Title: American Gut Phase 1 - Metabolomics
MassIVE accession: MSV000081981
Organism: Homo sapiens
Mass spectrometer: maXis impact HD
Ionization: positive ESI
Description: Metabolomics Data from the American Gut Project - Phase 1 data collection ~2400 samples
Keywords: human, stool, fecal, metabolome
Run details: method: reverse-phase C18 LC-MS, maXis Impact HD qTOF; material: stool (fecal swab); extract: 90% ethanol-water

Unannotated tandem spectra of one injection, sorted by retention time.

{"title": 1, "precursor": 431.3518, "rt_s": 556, "ms2": [[98.984,1000],[132.089,48],[137.060,115],[149.098,68],[151.074,58],[163.111,54],[165.054,101],[165.091,100],[167.069,448],[181.089,91],[189.087,79],[193.086,62],[203.110,78],[207.098,64],[429.286,143],[429.368,118],[429.403,60],[431.355,851]]}

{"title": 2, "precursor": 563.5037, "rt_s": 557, "ms2": [[83.086,38],[95.087,33],[97.101,36],[171.135,39],[227.201,136],[228.207,95],[263.241,28],[281.295,121],[282.279,1000],[283.280,194],[299.304,133],[300.306,41],[309.326,170],[310.309,975],[311.313,197],[312.315,38],[327.337,152],[561.322,148]]}

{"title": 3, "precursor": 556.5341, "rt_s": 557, "ms2": [[95.087,48],[124.091,132],[172.096,38],[199.171,220],[200.172,43],[227.200,1000],[228.205,157],[252.264,36],[255.229,86],[256.233,68],[264.267,37],[270.281,231],[283.262,71],[536.494,55],[538.520,192],[540.539,36],[554.519,72],[556.531,320]]}

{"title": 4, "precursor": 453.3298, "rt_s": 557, "ms2": [[83.046,76],[98.985,302],[111.118,76],[123.113,124],[173.153,80],[187.034,490],[226.190,86],[237.218,143],[245.184,73],[257.235,80],[265.256,178],[358.664,86],[407.304,89],[415.318,76],[451.204,143],[451.241,108],[451.379,111],[453.333,1000]]}

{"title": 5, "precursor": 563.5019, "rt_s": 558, "ms2": [[97.100,89],[193.159,42],[227.200,61],[228.205,42],[245.228,41],[263.236,63],[265.255,33],[281.297,82],[282.280,993],[283.283,169],[299.303,236],[309.327,217],[310.310,1000],[311.313,254],[327.334,161],[328.331,37],[545.492,35],[561.322,180]]}

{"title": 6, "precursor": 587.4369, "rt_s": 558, "ms2": [[87.046,124],[117.090,1000],[175.132,513],[176.138,107],[204.155,134],[233.173,158],[289.941,105],[291.215,107],[309.272,146],[339.263,112],[357.277,508],[358.282,331],[393.989,112],[546.453,105],[558.012,100],[570.528,122],[584.460,163],[584.881,102]]}

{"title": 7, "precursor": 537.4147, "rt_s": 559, "ms2": [[157.122,22],[175.153,22],[179.172,22],[181.200,19],[198.905,35],[207.010,19],[207.212,19],[254.252,28],[281.292,68],[282.279,185],[283.286,63],[299.306,66],[327.348,22],[499.260,25],[500.273,27],[535.307,21],[535.492,25],[537.411,1000]]}

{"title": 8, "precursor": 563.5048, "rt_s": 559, "ms2": [[83.084,46],[125.131,50],[263.234,146],[264.245,44],[281.244,52],[281.296,212],[282.280,1000],[283.281,147],[299.307,212],[309.326,121],[310.310,935],[311.313,196],[327.334,157],[328.336,65],[515.321,49],[561.320,232],[561.360,106],[561.400,61]]}

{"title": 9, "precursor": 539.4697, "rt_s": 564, "ms2": [[103.130,87],[119.086,94],[135.121,104],[250.251,130],[252.267,89],[262.254,137],[274.269,87],[281.294,137],[282.282,1000],[283.282,246],[300.312,92],[518.521,92],[519.500,130],[524.504,89],[536.598,135],[537.536,475],[537.608,113],[539.471,116]]}

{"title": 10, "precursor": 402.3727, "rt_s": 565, "ms2": [[91.053,80],[135.115,56],[136.122,77],[151.149,80],[163.149,59],[178.151,67],[193.193,59],[203.183,77],[207.879,72],[311.293,117],[369.348,184],[370.312,56],[370.353,80],[384.301,69],[400.057,53],[400.312,317],[400.375,75],[402.378,1000]]}

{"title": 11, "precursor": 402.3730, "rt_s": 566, "ms2": [[83.083,59],[109.100,51],[135.118,101],[181.159,90],[183.209,72],[190.092,96],[190.167,66],[203.165,53],[252.120,53],[258.223,125],[259.205,82],[320.211,66],[342.162,66],[369.354,85],[384.332,61],[400.295,96],[400.324,85],[402.377,1000]]}

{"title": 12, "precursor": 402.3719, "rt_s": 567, "ms2": [[109.103,49],[119.087,87],[121.099,94],[133.048,78],[133.106,56],[135.117,59],[138.089,52],[162.138,73],[217.193,45],[369.350,89],[383.008,52],[384.323,49],[400.203,38],[400.253,59],[400.308,127],[402.375,1000]]}

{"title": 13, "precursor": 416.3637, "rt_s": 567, "ms2": [[119.085,15],[122.073,24],[123.077,28],[150.069,78],[151.075,697],[152.079,111],[164.081,14],[165.092,41],[177.091,88],[178.098,17],[191.104,130],[205.121,89],[206.125,21],[219.138,25],[416.365,1000]]}

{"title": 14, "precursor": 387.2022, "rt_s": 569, "ms2": [[83.046,22],[97.064,179],[98.067,22],[109.064,204],[123.079,48],[123.116,31],[207.209,35],[215.187,23],[231.162,20],[290.294,23],[367.334,93],[385.253,92],[385.344,1000],[387.197,279]]}

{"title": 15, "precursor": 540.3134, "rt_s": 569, "ms2": [[225.097,79],[251.998,100],[264.266,105],[264.969,79],[282.280,1000],[283.285,223],[286.017,83],[299.308,140],[517.304,109],[519.501,85],[524.512,85],[532.288,87],[537.265,100],[537.541,515],[538.326,100],[538.448,100],[538.553,94],[540.312,131]]}

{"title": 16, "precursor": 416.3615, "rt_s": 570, "ms2": [[125.134,27],[133.102,24],[135.080,22],[150.068,72],[151.075,657],[152.078,56],[161.095,23],[163.074,31],[163.111,22],[164.082,22],[165.088,25],[177.088,135],[191.105,149],[192.107,26],[205.119,59],[206.122,22],[414.300,66],[416.364,1000]]}

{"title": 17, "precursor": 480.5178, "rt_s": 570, "ms2": [[87.046,272],[98.983,200],[157.107,95],[174.183,79],[198.182,138],[227.216,89],[256.263,161],[257.261,69],[263.228,118],[274.269,92],[282.278,118],[283.172,82],[284.309,121],[312.319,69],[397.324,75],[428.448,79],[464.485,92],[480.512,1000]]}

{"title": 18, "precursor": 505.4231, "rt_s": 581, "ms2": [[95.082,18],[227.197,21],[254.247,23],[255.225,17],[256.261,19],[263.248,21],[271.282,28],[281.294,21],[282.278,47],[305.239,23],[322.130,18],[333.845,21],[399.050,21],[458.273,21],[503.282,276],[503.387,25],[503.487,21],[505.427,1000]]}

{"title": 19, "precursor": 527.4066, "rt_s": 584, "ms2": [[84.090,90],[99.082,84],[126.087,87],[133.085,112],[159.095,125],[160.074,178],[245.154,308],[247.241,87],[308.173,125],[327.223,386],[328.235,109],[508.508,153],[509.402,199],[524.554,84],[524.982,93],[525.249,90],[525.287,517],[527.407,1000]]}

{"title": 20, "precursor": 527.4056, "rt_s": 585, "ms2": [[97.103,120],[159.080,95],[227.204,79],[245.147,294],[246.147,101],[247.238,79],[256.265,92],[284.291,146],[327.226,370],[328.240,146],[329.134,82],[490.488,79],[508.527,127],[509.518,165],[524.436,127],[525.288,275],[525.434,82],[527.406,1000]]}

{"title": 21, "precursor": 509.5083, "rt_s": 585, "ms2": [[89.059,201],[101.094,99],[144.083,187],[226.213,184],[227.202,156],[254.249,1000],[255.249,160],[271.269,102],[282.279,459],[282.337,109],[299.304,129],[300.310,167],[310.304,139],[355.210,109],[506.392,109],[506.438,204],[507.317,99],[507.429,296]]}

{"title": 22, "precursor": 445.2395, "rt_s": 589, "ms2": [[119.096,63],[135.056,54],[189.106,43],[207.134,87],[283.260,38],[341.176,105],[367.342,49],[399.237,78],[400.258,69],[429.091,54],[435.117,58],[443.329,606],[445.240,1000]]}

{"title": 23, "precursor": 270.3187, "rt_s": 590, "ms2": [[95.029,1000],[226.252,655],[268.262,621]]}

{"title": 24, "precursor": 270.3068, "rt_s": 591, "ms2": [[270.223,48],[270.284,309],[270.314,1000]]}

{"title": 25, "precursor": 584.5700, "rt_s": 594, "ms2": [[133.082,216],[227.200,276],[268.255,227],[268.298,232],[280.302,232],[283.257,376],[298.308,807],[303.246,249],[311.298,204],[340.326,254],[527.534,199],[548.536,630],[549.545,204],[558.012,238],[566.559,1000],[567.559,497],[581.289,320],[582.865,298]]}

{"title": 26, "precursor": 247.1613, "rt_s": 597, "ms2": [[107.055,46],[124.086,1000],[125.088,165],[206.144,68]]}

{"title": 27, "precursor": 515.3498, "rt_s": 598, "ms2": [[87.044,49],[95.090,38],[123.117,41],[146.976,45],[176.958,53],[215.166,48],[265.261,38],[277.937,49],[282.286,56],[350.202,40],[403.019,38],[427.256,45],[470.329,64],[472.294,49],[512.420,41],[513.345,66],[513.433,49],[515.353,1000]]}

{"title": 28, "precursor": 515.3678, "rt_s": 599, "ms2": [[177.116,732],[209.065,339],[256.259,411],[283.038,804],[283.275,1000],[301.130,393],[319.185,339],[377.244,375],[387.332,393],[469.275,429],[475.321,357],[495.320,447],[495.439,536],[512.366,464],[512.470,447],[512.519,357],[512.577,357],[513.336,447]]}

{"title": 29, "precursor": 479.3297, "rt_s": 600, "ms2": [[87.046,237],[98.985,513],[99.987,58],[103.036,61],[137.132,93],[206.092,66],[285.182,61],[311.127,76],[326.796,86],[411.968,71],[421.198,86],[435.336,68],[435.373,83],[447.289,86],[459.421,58],[461.294,58],[465.374,58],[479.323,1000]]}

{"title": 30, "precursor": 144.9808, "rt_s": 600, "ms2": [[121.965,1000],[131.962,385],[144.980,254]]}
